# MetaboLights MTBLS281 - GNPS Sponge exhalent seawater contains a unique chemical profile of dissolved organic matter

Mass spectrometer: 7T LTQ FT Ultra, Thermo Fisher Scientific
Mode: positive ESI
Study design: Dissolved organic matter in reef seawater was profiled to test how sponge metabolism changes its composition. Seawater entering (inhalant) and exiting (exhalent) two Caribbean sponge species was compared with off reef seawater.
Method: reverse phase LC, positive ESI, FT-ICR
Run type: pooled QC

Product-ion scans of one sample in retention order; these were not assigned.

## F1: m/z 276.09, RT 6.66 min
strong (>30%): 258.0745
medium (5-30%): 214.1084 216.0672 229.1135 230.0812 230.9709 232.1143 234.1844 248.1909 257.1755 259.1114
weak (<5%): 123.8982 136.0137 146.0568 175.1931 175.9939 199.1077 202.0836 203.1822 205.0706 212.1617 217.0319 243.1761 246.0244 247.0908 266.7288

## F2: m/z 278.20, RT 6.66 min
strong (>30%): 174.0570
medium (5-30%): 156.0162 236.0803 260.0797
weak (<5%): 102.8863 218.0826 232.0640 261.0450

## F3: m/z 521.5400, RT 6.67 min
strong (>30%): 503.1236 504.1211
medium (5-30%): 434.2888 441.0923 461.4021 468.2139 475.1263 476.0989 477.1379 484.9926 486.1345 511.8346
weak (<5%): 213.0553 243.1764 295.0949 309.2336 358.6553 364.3319 371.1594 394.1872 450.0717 462.2278 478.3160 481.1537 489.3542 492.5290 493.3468

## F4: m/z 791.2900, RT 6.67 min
strong (>30%): 582.3784 686.0457 772.9954 774.3237 781.8710
medium (5-30%): 324.1642 339.0561 366.4531 369.8675 372.0968 393.1537 403.1781 420.1997 492.5667 537.2245 563.1145 573.2428 584.1981 640.2746 656.2440 673.2841 684.1910 719.3931 728.8422 741.4181 745.3054 747.1345 755.1386

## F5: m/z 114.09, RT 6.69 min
strong (>30%): 95.9179
medium (5-30%): 67.9208 72.8795 97.0190
weak (<5%): 70.9918 86.0428

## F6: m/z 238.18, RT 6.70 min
strong (>30%): 178.1877 220.1581 220.9159
medium (5-30%): 138.1093 164.1498 175.9420 192.9256 194.1951 194.9507 201.8359 206.1381 208.0169 210.1480
weak (<5%): 119.9190 148.8875 150.0788 152.0560 155.0744 179.2046 190.0303 196.0885 203.0826

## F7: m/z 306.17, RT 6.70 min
strong (>30%): 288.1270 289.2010
medium (5-30%): 203.9918 206.1624 217.8960 220.2389 232.0681 234.1648 244.1539 245.2584 246.1528 247.0906 260.1745 262.1149 270.1353 271.0600 274.1862 286.9939 290.1075
weak (<5%): 107.0525 179.9989 208.0622 216.1976 227.2334 260.9397 263.2349 264.1307 296.9704

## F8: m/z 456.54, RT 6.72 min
strong (>30%): 438.1517 439.0669
medium (5-30%): 330.3808 394.3418 411.3457 412.1424 413.0685 420.0263 421.1462 447.2185
weak (<5%): 170.1715 226.7805 238.9777 270.2036 320.1278 328.2872 332.0267 350.3572 375.9834 393.0589 396.0243 403.1273 410.3376 424.0701 425.0952 425.6803 439.9513 448.4080

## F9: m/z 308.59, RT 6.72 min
strong (>30%): 290.1640 291.0941
medium (5-30%): 227.0420 245.1114 246.1274 247.1881 248.1177 249.2239 251.1507 262.1067 263.1817 264.1330 265.0562 272.0203 273.0371 277.0945 279.0605 292.0818 299.2089
weak (<5%): 149.0414 179.1473 211.1388 220.0803 222.0687 230.0992 234.2324 288.1173 300.1593

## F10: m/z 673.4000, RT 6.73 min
strong (>30%): 655.0861
medium (5-30%): 278.9880 282.9391 453.7287 487.4981 488.4673 512.0557 523.2463 532.1556 541.4804 544.1418 550.9865 554.2200 570.0247 613.4522 618.9957 624.1714 627.1846 629.4352 630.0156 631.0900 634.9494 637.1695 638.2854 642.5946 655.7808 656.2812 663.9731

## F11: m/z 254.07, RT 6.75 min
strong (>30%): 87.8826 161.9868 180.0094 235.1074 236.0563
medium (5-30%): 101.9344 114.1202 116.0953 130.0094 138.9272 144.0816 147.9815 148.8879 170.0709 194.0776 195.1759 207.1786 208.1434 208.9940 210.0236 211.0285 211.9852 221.0866 222.0436 225.9451 237.0661
weak (<5%): 165.0207 218.0116

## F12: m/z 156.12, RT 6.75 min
strong (>30%): 72.9043 73.9636 110.0332 114.0106 138.0467
medium (5-30%): 71.9403 96.0207 110.9829 113.0254 127.8808 138.8894
weak (<5%): 114.8614

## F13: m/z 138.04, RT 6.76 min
strong (>30%): 96.1208 120.0733
medium (5-30%): 96.9124 109.9479 121.0773

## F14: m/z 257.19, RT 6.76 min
strong (>30%): 211.0977 229.1616 239.0191
medium (5-30%): 171.1969 183.1696 195.8983 197.0848 211.9559 214.1887 224.1989 224.9999 238.2111 240.0315 248.1982
weak (<5%): 154.0869 166.0794 170.0541 172.1105 180.0759 184.1552 186.1353 210.1464 213.2474 215.0914 222.0688 227.0090 229.9435 242.0734

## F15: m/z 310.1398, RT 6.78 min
strong (>30%): 130.0286 292.0428
medium (5-30%): 250.1833 264.0731 266.0440 274.2651 291.1514 293.1012 310.1394
weak (<5%): 176.1039 220.8227 222.1388 246.9849 248.0114 280.0768 282.1859

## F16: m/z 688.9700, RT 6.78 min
strong (>30%): 653.0050 669.9681 671.2670
medium (5-30%): 351.1178 397.1311 407.4952 427.2210 429.2169 442.3095 517.4156 538.9011 565.0356 571.0825 589.7953 590.8376 610.0689 614.3082 617.0353 626.3030 627.5984 628.2223 635.2556 642.4766 644.1932 649.1514 659.4054 665.7035 679.8116

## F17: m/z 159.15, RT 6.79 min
strong (>30%): 114.0962 140.9260
medium (5-30%): 103.0390 104.9081 110.9027 112.9360 128.8946 144.0109
weak (<5%): 87.9132 90.8920 98.9830 130.9024 141.8597

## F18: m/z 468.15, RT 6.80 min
strong (>30%): 449.0968 449.7247 450.2694 451.1459
medium (5-30%): 325.2601 393.9596 403.2384 405.9848 411.1364 423.1793 424.3021 431.2965 432.0008 432.8371 458.8848
weak (<5%): 343.9113 349.1201 379.3436 389.1031 404.0966 406.7629 408.0259 409.2993 410.1963 414.1750 420.1396 421.2413 425.3698

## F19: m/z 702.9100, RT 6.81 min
strong (>30%): 666.8019 681.4045 684.3176 685.1274
medium (5-30%): 291.1710 335.9058 342.0209 371.1541 418.3664 529.2539 557.3964 558.4205 568.1519 572.0703 600.9788 613.3599 629.4313 640.8331 648.5691 652.0930 655.2404 656.2719 658.2103 666.0803 670.2901 671.0753 671.8218 686.5690

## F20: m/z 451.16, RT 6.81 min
strong (>30%): 432.3019 433.0426
medium (5-30%): 387.2244 390.0996 405.1574 406.2416 407.1299 408.1956 415.2087 416.1230 418.2161 433.9765
weak (<5%): 248.1417 327.0759 346.2166 361.1138 363.3371 370.9152 386.1563 389.2828 391.2370 392.0980 397.1305 414.0288 414.6540 424.3278 441.5262 442.2152

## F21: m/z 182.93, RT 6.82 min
strong (>30%): 122.9291 141.9138 165.0193
medium (5-30%): 92.9720 107.9974 124.0446 125.0080 136.9843 138.1385 141.0652 147.0888 153.9464 155.1753 168.0095 174.0165
weak (<5%): 94.9530 99.0299 100.9752 113.1184 120.8884 136.0447 139.0252 167.0307 179.8875

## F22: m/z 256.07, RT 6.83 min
strong (>30%): 87.9531 150.0358 181.9898 237.0249 238.0143
medium (5-30%): 88.8690 102.0798 114.1344 130.0095 131.9649 141.0095 148.0341 158.0773 159.1313 162.1944 164.0200 170.0694 172.1590 180.0400 180.9046 196.1157 196.8449 210.1606 219.8964 222.1598 223.0130 239.1085 247.3045

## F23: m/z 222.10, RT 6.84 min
strong (>30%): 147.9084 204.0444
medium (5-30%): 87.9415 116.0247 129.9411 143.9266 162.1056 176.1469 180.0007 193.2390 203.0721
weak (<5%): 72.9505 98.0282 125.9441 158.1180 164.1486 166.2095 178.1018 179.1000 191.0355 194.1381 205.1962 205.9720 207.1262 213.0406

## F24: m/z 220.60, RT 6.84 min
strong (>30%): 202.0151 203.0516
medium (5-30%): 160.0741 164.1109 174.0859 175.1705 176.0668 177.1253 178.1085 179.0311 188.1031 192.0980 193.0833 204.0533
weak (<5%): 97.0410 135.9302 155.1221 161.0735 162.1004 165.1515 169.9930 180.2061 183.9821 187.1505 189.9458 191.1287 206.1163 211.2071

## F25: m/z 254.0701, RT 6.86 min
strong (>30%): 87.8676 129.9729 147.9736 161.9651 170.0525 179.9521 222.0442 236.0515 237.0656
medium (5-30%): 88.9856 101.8975 113.9429 115.9180 131.0106 138.8538 144.1220 149.0634 158.1545 163.0289 171.1268 176.0856 181.0481 191.1468 209.1149 211.0808 212.0363 219.9586 238.2117

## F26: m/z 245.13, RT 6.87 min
strong (>30%): 158.0358 199.2216 226.9988
medium (5-30%): 118.1027 143.0650 144.8839 184.0953 185.1001 185.9314 200.9249 215.0930 217.1256 228.1338
weak (<5%): 84.0109 95.9751 146.0350 159.1808 160.1180 171.1635 173.1076 175.1148 179.0159 182.0520 182.9302 201.8052 209.0841 213.2413 230.0064

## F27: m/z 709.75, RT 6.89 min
strong (>30%): 666.1898 691.2106 692.0040
medium (5-30%): 266.3333 334.3123 356.1983 381.0855 431.3308 467.9267 493.3636 500.5565 507.0615 517.2200 543.1501 577.1558 612.1426 628.2494 629.9485 634.8968 647.0959 648.2437 664.2062 665.3257 672.8499 673.4855 674.9283 678.9782 693.2272

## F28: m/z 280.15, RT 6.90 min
strong (>30%): 215.0805 262.1402
medium (5-30%): 200.9940 236.2186 244.0760 263.1508
weak (<5%): 202.2125 207.2016 216.1547 218.1435 220.1267 221.0134 234.1456 238.1192 245.1761 248.2630 271.0588

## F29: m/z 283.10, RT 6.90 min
strong (>30%): 264.2066 265.0648
medium (5-30%): 194.1345 209.0911 221.1173 222.0974 223.0389 236.2648 237.1073 238.9646 266.1092
weak (<5%): 180.1878 196.2250 211.1856 212.1569 220.1637 224.2816 226.2164 227.2033 238.2544 241.1648 246.2007 246.8586 248.2185 251.1217 253.1798 255.2221 274.7499

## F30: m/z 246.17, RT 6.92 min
strong (>30%): 187.0733 228.1077
medium (5-30%): 159.1081 174.0419 200.0704 201.0230 202.1963 217.0426 218.2030 228.9459
weak (<5%): 129.8963 146.0786 158.1653 176.0119 183.0628 185.1800 186.1314 190.1322 190.9454 203.9758 205.1002 214.1281 227.2570 231.2109

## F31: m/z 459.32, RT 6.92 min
strong (>30%): 441.0471 442.0850
medium (5-30%): 277.8997 344.0536 379.1852 395.0870 397.8846 400.0277 405.0615 413.1679 413.9875 415.2939 416.2274 423.1709 424.2014 424.8529 432.4523 440.2865
weak (<5%): 213.1951 232.2041 233.2777 277.1060 383.2626 385.1408 395.9326 397.1430 443.1451 447.3161

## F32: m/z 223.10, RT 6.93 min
strong (>30%): 204.0852 205.1200
medium (5-30%): 97.9630 116.0165 117.0480 129.9774 131.0568 143.9950 145.1854 147.9983 148.9651 163.0465 165.0227 177.0357 180.9819 192.9496 194.9221
weak (<5%): 87.9957 88.9155 99.0031 147.0997 152.1469 159.0031 191.0052 194.1209 202.1252 205.9796 214.2261

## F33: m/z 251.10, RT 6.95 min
strong (>30%): 233.0577
medium (5-30%): 208.0526 232.1133
weak (<5%): 205.1595 207.1822 209.0236 234.1759

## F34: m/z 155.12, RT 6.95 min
strong (>30%): 72.9343 136.9650
medium (5-30%): 109.0289 113.0597 125.9301 127.0521
weak (<5%): 93.0617 95.0254 111.0249 114.0401 137.9448

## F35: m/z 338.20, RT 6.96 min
strong (>30%): 320.0018
medium (5-30%): 276.2041 278.0681 292.1605 294.1742 302.1438 303.0904 321.0009
weak (<5%): 144.9887 188.9703 192.2016 212.0161 250.2187 265.0636 274.0222 278.9776 280.2218 284.1724 293.2374 308.0769 310.2880 315.7553 328.8009 329.9239

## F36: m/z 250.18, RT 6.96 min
strong (>30%): 208.0672 232.0082 233.0303
medium (5-30%): 176.1683 190.1162 191.9156 204.1827 205.1227 205.9044 214.2009 222.0903
weak (<5%): 123.9581 136.1223 137.1379 147.9364 162.0704 165.0211 180.0100 193.9682 207.2600 209.1815 215.0157 221.2443 231.0701 235.1389 242.2635

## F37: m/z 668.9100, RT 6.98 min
strong (>30%): 650.2427 651.1256
medium (5-30%): 202.8938 256.9218 276.0556 280.2251 299.1161 308.0722 329.7931 511.2108 554.3191 570.1765 607.3738 608.0955 612.3124 620.2761 622.1334 623.2977 624.4762 625.1786 632.1273 633.2665 636.2379 638.4226 640.3384 647.1480 649.5536 652.4519

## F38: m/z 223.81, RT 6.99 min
strong (>30%): 205.0060 206.0441
medium (5-30%): 116.9126 148.0321 149.9398 163.0247 164.0133 164.8875 176.9972 178.1723 180.0368 181.0969 181.9809 195.1153 207.0900
weak (<5%): 88.0687 116.0403 125.9281 130.9625 148.9710 151.1398 167.2187 178.8876 182.9439 194.0900 196.2234 207.9706 215.1529

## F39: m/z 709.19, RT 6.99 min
strong (>30%): 690.9441
medium (5-30%): 391.2368 438.9509 528.1746 537.4840 545.0807 565.3030 576.1641 582.9901 591.5886 628.5197 647.3141 665.0876 672.9311 673.4702 691.4661 692.2696 693.1726
weak (<5%): 269.3277 340.2339 371.2782 411.0464 425.2422 450.3696 458.1212 516.8621 629.1705 678.8687

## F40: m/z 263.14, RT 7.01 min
strong (>30%): 245.0799
medium (5-30%): 116.0352 216.8930 219.1185 244.0759 245.9563
weak (<5%): 191.1005 202.1798 203.1904 204.1577 218.2342 220.2026 220.9771 230.9718 233.0813 235.1190 254.1649

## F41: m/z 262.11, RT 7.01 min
strong (>30%): 244.0693 245.0285
medium (5-30%): 216.0905 218.1131 226.9581 234.1373
weak (<5%): 201.9267 204.1975 218.9524 220.1158 226.0271 230.0884 243.0705

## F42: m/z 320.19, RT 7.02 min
strong (>30%): 302.1530
medium (5-30%): 220.0786 229.9719 258.1149 274.0506 275.1708 276.0811 284.1065 292.0531 303.0202 311.1201
weak (<5%): 147.9146 176.0495 178.1655 189.0707 207.2645 245.2796 246.1643 247.9524 256.2784 258.8247 259.9275 277.2115 278.0767 285.1432 288.0773 290.1494 311.7160

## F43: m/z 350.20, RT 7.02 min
strong (>30%): 332.1429 333.0942
medium (5-30%): 206.1695 286.2497 288.1811 288.9941 290.2715 304.2002 305.1356 306.1342 314.3054 315.1484 322.1579 331.2190
weak (<5%): 190.1073 200.1538 211.2063 236.1550 244.1416 246.1468 250.2675 268.1991 291.0331 292.2335 296.1660 307.2456 318.1066 334.1609

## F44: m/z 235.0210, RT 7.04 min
strong (>30%): 217.0648
medium (5-30%): 99.9156 174.1070 175.1914 176.1016 177.1563 178.0969 179.1374 188.1693 189.1670 190.0460 191.1341 192.0155 202.2295 205.0578 207.0655 216.1095 218.1821
weak (<5%): 74.0840 149.0912 151.0193 163.8971 199.0792 204.2413 208.2300 213.1940 225.2239 226.1116

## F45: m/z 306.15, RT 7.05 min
strong (>30%): 176.9565 288.1078 289.0695
medium (5-30%): 159.9432 178.1037 243.0257 245.2158 246.1705 247.1419 260.1702 261.2138 262.1547 263.1566 270.1346 271.0200 277.0059 287.0728 296.8362
weak (<5%): 202.1073 205.9094 220.1013 242.1022 244.0564 259.1711 269.1644 274.2993 276.2741 277.9841

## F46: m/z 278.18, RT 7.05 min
strong (>30%): 260.1588
medium (5-30%): 174.1399 218.1530 231.9925 234.1392 236.0662 242.0701 245.9868 261.0189
weak (<5%): 172.0948 192.2064 198.1759 204.1059 214.1130 215.0438 220.1208 222.2062 231.1773 235.2792 243.1026 248.1163 259.2823

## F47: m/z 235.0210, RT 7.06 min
strong (>30%): 142.0577 218.1864
medium (5-30%): 137.8222 149.0456 149.9937 161.9604 173.8949 176.1398 177.0795 178.2072 179.1209 190.0880 191.0163 192.1583 192.9175 194.0745 208.0966 214.1268 217.0563 219.0808 226.9283
weak (<5%): 99.8739 147.9819 164.0240 180.2019 189.1850 200.1518 221.1588

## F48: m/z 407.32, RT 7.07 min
strong (>30%): 389.1281 390.0125
medium (5-30%): 285.8552 289.0668 319.1643 327.1623 332.2506 343.0781 344.9879 346.1813 359.2744 361.1948 363.1946 371.0703 372.1253 388.3675 397.4779 398.3394
weak (<5%): 236.1794 257.1874 261.1244 294.1076 294.9995 347.1498 348.1362 361.9168 377.1479 380.1895

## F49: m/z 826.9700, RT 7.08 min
strong (>30%): 781.1750 808.1727 809.2178
medium (5-30%): 399.4024 465.1736 489.3705 491.1697 606.1138 617.0900 631.4532 678.1982 691.5164 752.3583 765.3345 781.9485 810.1194
weak (<5%): 261.1955 295.2215 313.7264 333.2183 494.8032 637.4586 775.2985

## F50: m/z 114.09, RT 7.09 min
strong (>30%): 68.8787 78.9036 95.9905 96.9318
medium (5-30%): 86.0136
weak (<5%): 57.9150 67.9210 69.9801 71.9952 84.8677

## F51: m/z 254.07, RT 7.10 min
strong (>30%): 87.9630 129.9916 148.0043 162.0115 179.9109 236.0243
medium (5-30%): 102.0050 113.9731 116.0379 158.0197 164.0733 170.0127 176.0424 235.0735
weak (<5%): 73.9541 104.9731 115.0298 138.9593 144.0746 146.0608 187.7778 190.1106 194.0990 208.0222 209.1080 211.9271 217.8214 219.9798
